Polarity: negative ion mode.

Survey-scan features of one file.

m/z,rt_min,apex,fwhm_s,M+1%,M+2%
381.236,12.11,7.1e0,3,-,-
197.809,12.12,2.9e1,6,-,-
309.166,12.12,8.3e0,3,-,-
207.840,12.13,1.0e1,6,-,-
127.868,12.13,1.7e1,5,-,-
125.924,12.13,1.6e1,6,-,-
178.976,12.13,1.0e1,6,-,-
172.830,12.14,2.7e1,11,-,-
179.846,12.16,9.1e0,3,-,-
134.896,12.17,2.0e1,4,-,-
216.855,12.17,1.1e1,4,-,-
485.278,12.18,2.5e1,7,-,-
187.856,12.18,6.1e0,2,-,-
159.868,12.19,9.8e0,3,-,-
103.918,12.19,7.4e0,5,-,-
129.864,12.21,6.1e0,3,-,-
100.931,12.22,3.0e1,22,-,-
127.867,12.22,1.7e1,5,-,-
136.892,12.23,1.3e1,6,-,-
102.948,12.23,1.1e1,4,-,-
178.971,12.23,1.0e1,5,-,-
134.985,12.23,7.1e0,6,-,-
168.835,12.24,2.0e1,9,-,-
114.938,12.24,1.5e1,6,-,-
199.845,12.24,1.4e1,3,-,-
206.969,12.24,1.2e1,12,-,-
162.981,12.24,1.2e1,7,-,-
172.831,12.25,2.6e1,7,-,-
160.841,12.25,2.2e1,8,-,-
205.836,12.25,1.0e1,5,-,-
293.168,12.25,4.2e0,7,-,-
265.152,12.26,8.1e0,7,-,-
145.926,12.26,5.1e0,4,-,-
134.895,12.27,3.0e1,8,-,-
170.835,12.27,2.3e1,5,-,-
118.989,12.27,9.1e0,4,-,-
199.799,12.28,1.3e1,6,-,-
197.807,12.29,3.3e1,24,-,-
100.929,12.29,2.8e1,5,-,-
153.868,12.29,5.1e0,3,-,-
405.264,12.30,2.1e1,7,-,-
195.808,12.30,2.5e1,10,-,-
127.873,12.30,1.8e1,8,-,-
125.923,12.30,1.4e1,7,-,-
112.983,12.30,1.1e1,8,-,-
265.145,12.30,1.1e1,3,-,-
172.828,12.31,2.3e1,4,-,-
637.125,12.32,6.1e0,5,-,-
141.864,12.33,9.1e0,14,-,-
100.932,12.34,3.2e1,4,-,-
135.900,12.34,8.1e0,4,-,-
741.434,12.35,7.1e0,5,-,-
341.731,12.35,3.4e0,4,-,-
125.876,12.35,2.4e1,4,-,-
136.888,12.35,1.4e1,4,-,-
128.922,12.35,6.1e0,5,-,-
272.784,12.35,5.6e0,5,-,-
141.870,12.37,7.1e0,4,-,-
161.862,12.38,1.3e1,5,-,-
146.933,12.38,1.0e1,7,-,-
101.929,12.38,6.8e0,4,-,-
465.312,12.38,4.1e0,3,-,-
153.870,12.39,1.1e1,3,-,-
117.926,12.40,2.5e1,10,-,-
486.268,12.40,9.0e0,3,-,-
741.454,12.41,9.4e0,5,-,-
174.863,12.41,7.7e0,4,-,-
164.840,12.41,1.1e1,7,-,-
163.858,12.41,1.0e1,3,-,-
114.933,12.42,1.9e1,5,-,-
118.991,12.42,9.9e0,8,-,-
145.933,12.42,7.7e0,3,-,-
157.864,12.42,6.1e0,3,-,-
162.838,12.43,2.4e1,6,-,-
160.840,12.43,2.4e1,7,-,-
134.984,12.46,7.1e0,6,-,-
100.929,12.47,3.0e1,7,-,-
141.866,12.47,9.1e0,5,-,-
683.468,12.47,7.1e0,4,-,-
205.833,12.47,4.1e0,4,-,-
164.832,12.48,9.1e0,7,-,-
155.868,12.48,7.6e0,5,-,-
199.799,12.49,1.8e1,8,-,-
206.972,12.49,1.4e1,4,-,-
118.930,12.49,1.1e1,4,-,-
195.808,12.50,2.1e1,13,-,-
114.932,12.50,1.3e1,5,-,-
100.932,12.51,3.6e1,17,-,-
187.977,12.51,8.1e0,8,-,-
199.803,12.52,1.3e1,4,-,-
112.981,12.52,8.1e0,10,-,-
405.267,12.52,2.3e1,2,-,-
153.873,12.52,7.1e0,8,-,-
162.979,12.54,1.4e1,5,-,-
134.990,12.54,9.1e0,4,-,-
170.834,12.55,2.4e1,4,-,-
134.865,12.55,4.9e0,6,-,-
170.829,12.56,2.7e1,4,-,-
127.869,12.56,1.8e1,8,-,-
101.932,12.56,9.4e0,6,-,-
406.275,12.56,5.1e0,5,-,-
405.258,12.57,2.3e1,6,-,-
191.848,12.57,3.0e0,4,-,-
174.832,12.57,1.5e1,3,-,-
183.013,12.57,9.1e0,3,-,-
325.180,12.58,1.1e1,4,-,-
200.853,12.58,8.1e0,4,-,-
272.787,12.60,7.0e0,4,-,-
102.944,12.61,1.5e1,3,-,-
457.757,12.62,5.1e0,4,-,-
168.836,12.63,1.8e1,4,-,-
143.860,12.63,6.1e0,4,-,-
405.267,12.64,2.4e1,6,-,-
110.945,12.64,3.0e0,5,-,-
134.891,12.65,3.1e1,21,-,-
145.918,12.65,7.1e0,3,-,-
125.925,12.66,1.8e1,4,-,-
741.475,12.66,8.4e0,4,-,-
125.869,12.67,1.9e1,8,-,-
198.871,12.67,3.0e0,4,-,-
153.869,12.68,9.1e0,3,-,-
141.866,12.68,7.1e0,4,-,-
339.190,12.68,7.1e0,7,-,-
137.006,12.68,3.3e1,20,-,-
125.873,12.68,2.2e1,13,-,-
170.836,12.69,3.0e1,4,-,-
155.868,12.69,8.1e0,6,-,-
117.926,12.70,2.8e1,19,-,-
169.879,12.70,3.0e0,4,-,-
162.980,12.72,1.2e1,10,-,-
103.915,12.72,6.6e0,7,-,-
210.827,12.72,3.0e0,4,-,-
164.835,12.73,5.1e0,5,-,-
134.984,12.73,7.1e0,5,-,-
161.863,12.75,1.8e1,2,-,-
103.922,12.75,7.2e0,7,-,-
134.894,12.76,3.3e1,16,-,-
160.841,12.76,2.1e1,10,-,-
183.014,12.76,1.1e1,9,-,-
112.985,12.77,8.1e0,7,-,-
197.806,12.78,2.0e1,3,-,-
145.927,12.78,8.9e0,4,-,-
195.807,12.79,2.1e1,6,-,-
309.170,12.79,2.1e1,8,-,-
174.827,12.79,9.1e0,4,-,-
134.988,12.79,7.1e0,3,-,-
135.889,12.81,6.1e0,4,-,-
486.276,12.82,2.3e1,7,-,-
199.848,12.83,1.6e1,5,-,-
216.850,12.83,1.3e1,4,-,-
141.865,12.83,8.1e0,5,-,-
325.176,12.84,1.3e1,6,-,-
118.900,12.84,8.0e0,11,-,-
118.989,12.84,7.1e0,4,-,-
101.923,12.85,5.1e0,4,-,-
197.805,12.86,2.6e1,5,-,-
176.824,12.87,6.1e0,4,-,-
100.928,12.88,3.1e1,3,-,-
117.926,12.89,2.7e1,17,-,-
161.859,12.89,1.1e1,5,-,-
113.924,12.89,8.4e0,4,-,-
270.867,12.89,8.1e0,5,-,-
137.006,12.90,2.2e1,2,-,-
168.834,12.90,2.0e1,5,-,-
815.478,12.90,9.9e0,7,-,-
817.459,12.90,5.1e0,6,-,-
405.263,12.90,3.0e1,12,-,-
134.986,12.90,9.1e0,7,-,-
180.857,12.90,9.1e0,7,-,-
197.848,12.91,1.2e1,4,-,-
162.977,12.92,1.0e1,7,-,-
299.263,12.92,7.1e0,5,-,-
197.807,12.93,2.1e1,6,-,-
174.829,12.93,1.8e1,5,-,-
136.894,12.93,1.6e1,9,-,-
118.990,12.93,5.8e0,4,-,-
114.931,12.94,1.9e1,4,-,-
146.930,12.94,6.9e0,3,-,-
120.902,12.95,4.9e0,7,-,-
195.804,12.95,1.6e1,7,-,-
144.918,12.96,1.5e1,5,-,-
200.848,12.99,1.2e1,3,-,-
174.869,12.99,8.1e0,4,-,-
128.926,12.99,5.1e0,3,-,-
309.164,13.01,1.3e1,5,-,-
163.868,13.01,1.1e1,5,-,-
113.926,13.01,9.1e0,5,-,-
183.012,13.01,8.1e0,6,-,-
429.798,13.01,6.1e0,5,-,-
137.007,13.02,2.8e1,48,-,-
112.983,13.03,8.1e0,3,-,-
145.923,13.03,6.1e0,7,-,-
311.171,13.04,3.0e1,3,-,-
127.870,13.04,1.3e1,2,-,-
170.830,13.05,3.2e1,8,-,-
168.838,13.05,2.3e1,14,-,-
125.925,13.06,2.0e1,14,-,-
174.834,13.06,1.4e1,3,-,-
816.519,13.06,5.1e0,3,-,-
162.834,13.06,1.6e1,15,-,-
171.892,13.06,4.1e0,5,-,-
195.807,13.07,1.6e1,12,-,-
153.865,13.07,6.1e0,4,-,-
172.828,13.08,2.8e1,8,-,-
125.873,13.08,1.7e1,3,-,-
325.182,13.09,1.7e1,8,-,-
118.921,13.10,1.0e1,5,-,-
128.924,13.12,7.6e0,8,-,-
263.166,13.12,1.7e1,4,-,-
125.929,13.12,1.7e1,4,-,-
114.933,13.12,1.6e1,7,-,-
234.817,13.12,7.1e0,4,-,-
164.835,13.12,5.1e0,3,-,-
134.891,13.16,3.5e1,23,-,-
206.969,13.16,8.1e0,4,-,-
199.849,13.17,1.8e1,12,-,-
118.990,13.17,6.1e0,5,-,-
132.870,13.17,4.1e0,4,-,-
311.169,13.17,2.5e1,11,-,-
312.161,13.17,9.1e0,4,-,-
207.834,13.17,6.1e0,3,-,-
405.261,13.18,2.3e1,8,-,-
118.892,13.18,6.1e0,6,-,-
170.832,13.19,3.1e1,3,-,-
127.873,13.19,1.3e1,2,-,-
816.484,13.19,1.2e1,4,-,-
114.936,13.21,1.8e1,7,-,-
197.802,13.21,1.0e1,3,-,-
161.869,13.21,1.0e1,4,-,-
429.788,13.21,7.1e0,3,-,-
159.866,13.22,9.1e0,4,-,-
518.954,13.22,7.1e0,5,-,-
136.892,13.23,1.9e1,9,-,-
113.926,13.23,8.1e0,8,-,-
117.926,13.24,2.9e1,16,-,-
195.811,13.24,2.1e1,2,-,-
112.982,13.24,1.0e1,10,-,-
136.888,13.25,1.7e1,6,-,-
144.915,13.25,1.2e1,5,-,-
125.872,13.25,1.1e1,3,-,-
264.160,13.25,9.1e0,4,-,-
145.934,13.25,5.4e0,6,-,-
234.810,13.25,5.1e0,5,-,-
199.853,13.26,1.6e1,3,-,-
162.837,13.29,1.4e1,5,-,-
270.871,13.29,6.1e0,4,-,-
164.838,13.30,9.1e0,5,-,-
174.864,13.31,1.3e1,5,-,-
162.977,13.32,1.0e1,4,-,-
128.930,13.33,5.1e0,6,-,-
918.416,13.33,3.0e0,4,-,-
170.832,13.34,3.4e1,3,-,-
135.895,13.34,1.0e1,4,-,-
183.022,13.34,7.6e0,4,-,-
168.836,13.34,2.2e1,13,-,-
200.852,13.34,1.1e1,2,-,-
117.926,13.35,3.4e1,8,-,-
144.917,13.35,1.1e1,5,-,-
172.832,13.36,2.5e1,4,-,-
159.870,13.36,1.2e1,9,-,-
405.261,13.37,2.7e1,11,-,-
197.808,13.37,1.6e1,3,-,-
195.808,13.37,1.6e1,14,-,-
713.186,13.38,8.2e0,3,-,-
174.856,13.39,1.4e1,8,-,-
155.874,13.39,5.8e0,4,-,-
162.977,13.39,9.0e0,5,-,-
707.443,13.39,7.1e0,5,-,-
113.925,13.39,5.1e0,4,-,-
184.859,13.40,4.1e0,5,-,-
200.858,13.41,1.4e1,5,-,-
127.867,13.41,9.1e0,4,-,-
178.968,13.42,4.1e0,5,-,-
741.459,13.44,2.2e1,8,-,-
208.824,13.44,1.4e1,12,-,-
709.483,13.44,8.1e0,5,-,-
142.944,13.44,4.1e0,6,-,-
136.886,13.45,2.5e1,4,-,-
169.890,13.46,3.0e0,6,-,-
309.164,13.47,1.0e1,6,-,-
134.858,13.47,6.2e0,4,-,-
210.824,13.47,5.1e0,4,-,-
425.087,13.47,4.1e0,5,-,-
683.451,13.48,9.1e0,6,-,-
118.900,13.48,6.1e0,4,-,-
172.829,13.50,3.1e1,7,-,-
178.861,13.50,1.3e1,4,-,-
397.222,13.50,5.1e0,3,-,-
171.890,13.50,4.1e0,4,-,-
486.278,13.50,2.0e1,5,-,-
174.863,13.50,1.4e1,4,-,-
153.872,13.50,6.1e0,8,-,-
127.869,13.51,7.1e0,10,-,-
136.891,13.52,1.8e1,14,-,-
208.828,13.52,8.1e0,4,-,-
162.981,13.52,8.1e0,5,-,-
123.905,13.52,5.1e0,5,-,-
112.979,13.53,1.2e1,4,-,-
102.940,13.55,9.0e0,5,-,-
743.477,13.55,7.1e0,3,-,-
659.622,13.55,3.0e0,4,-,-
353.200,13.56,8.6e0,3,-,-
189.844,13.56,9.1e0,3,-,-
707.447,13.56,7.1e0,3,-,-
162.839,13.57,1.4e1,4,-,-
270.866,13.57,8.1e0,3,-,-
199.848,13.58,2.5e1,7,-,-
162.986,13.58,5.1e0,4,-,-
425.268,13.58,3.0e0,3,-,-
178.860,13.59,6.1e0,4,-,-
518.939,13.59,5.1e0,5,-,-
118.923,13.60,1.3e1,5,-,-
405.263,13.61,2.7e1,9,-,-
125.925,13.61,2.2e1,6,-,-
113.927,13.61,9.3e0,6,-,-
132.907,13.61,6.1e0,5,-,-
189.862,13.61,4.1e0,5,-,-
172.831,13.62,2.9e1,6,-,-
815.508,13.62,1.4e1,5,-,-
114.932,13.62,1.1e1,2,-,-
174.828,13.62,1.1e1,4,-,-
160.842,13.63,1.4e1,3,-,-
162.841,13.64,1.9e1,7,-,-
125.930,13.65,2.2e1,6,-,-
518.958,13.65,5.1e0,3,-,-
136.890,13.66,2.5e1,6,-,-
112.984,13.66,1.1e1,6,-,-
135.891,13.66,8.1e0,4,-,-
144.919,13.67,1.6e1,5,-,-
216.855,13.67,1.2e1,4,-,-
134.989,13.68,4.1e0,6,-,-
118.925,13.69,1.6e1,5,-,-
172.826,13.70,2.3e1,3,-,-
174.832,13.70,1.6e1,5,-,-
199.851,13.71,2.5e1,6,-,-
198.858,13.71,4.1e0,4,-,-
114.936,13.72,2.1e1,11,-,-
125.871,13.73,8.2e0,3,-,-
126.931,13.73,3.0e0,5,-,-
816.505,13.74,9.1e0,4,-,-
182.860,13.74,8.1e0,3,-,-
200.855,13.75,1.1e1,4,-,-
293.182,13.76,1.2e1,5,-,-
132.896,13.76,8.1e0,4,-,-
189.858,13.76,5.3e0,5,-,-
172.831,13.77,2.6e1,9,-,-
125.924,13.77,2.4e1,10,-,-
118.988,13.77,5.0e0,4,-,-
405.264,13.78,3.0e1,12,-,-
114.932,13.78,1.4e1,5,-,-
241.791,13.78,7.1e0,2,-,-
486.280,13.79,1.2e1,4,-,-
120.901,13.80,5.1e0,5,-,-
163.864,13.81,7.5e0,4,-,-
170.834,13.82,3.2e1,6,-,-
118.899,13.82,6.2e0,6,-,-
745.508,13.82,5.7e0,4,-,-
125.928,13.83,2.7e1,8,-,-
144.922,13.83,1.8e1,7,-,-
118.925,13.83,1.4e1,5,-,-
123.903,13.83,7.1e0,4,-,-
199.804,13.83,6.1e0,4,-,-
189.846,13.83,5.1e0,5,-,-
184.857,13.84,6.5e0,4,-,-
161.862,13.86,8.9e0,4,-,-
159.873,13.86,7.1e0,5,-,-
200.859,13.88,1.6e1,4,-,-
293.177,13.88,1.2e1,6,-,-
178.859,13.88,6.9e0,6,-,-
199.847,13.88,2.4e1,11,-,-
274.775,13.88,1.0e1,3,-,-
162.839,13.88,9.1e0,3,-,-
162.979,13.88,6.1e0,4,-,-
145.924,13.88,4.1e0,5,-,-
325.183,13.89,2.3e1,3,-,-
114.936,13.89,1.8e1,7,-,-
135.895,13.89,7.1e0,6,-,-
216.850,13.91,1.4e1,4,-,-
486.274,13.91,1.4e1,6,-,-
176.853,13.91,8.3e0,4,-,-
170.830,13.93,3.3e1,4,-,-
113.922,13.93,1.3e1,8,-,-
197.851,13.93,1.0e1,7,-,-
169.873,13.93,8.1e0,4,-,-
270.861,13.94,7.1e0,4,-,-
197.803,13.94,1.7e1,6,-,-
208.825,13.94,1.1e1,4,-,-
265.142,13.95,6.8e0,6,-,-
682.438,13.96,4.1e0,3,-,-
405.264,13.97,2.4e1,3,-,-
125.924,13.98,2.7e1,6,-,-
216.853,13.98,1.9e1,6,-,-
707.473,13.98,1.2e1,5,-,-
743.465,13.98,1.1e1,3,-,-
831.496,13.98,9.1e0,7,-,-
144.918,13.99,1.5e1,7,-,-
125.876,13.99,5.7e0,5,-,-
112.989,13.99,1.3e1,3,-,-
617.684,14.01,3.0e0,4,-,-
697.478,14.02,6.1e0,3,-,-
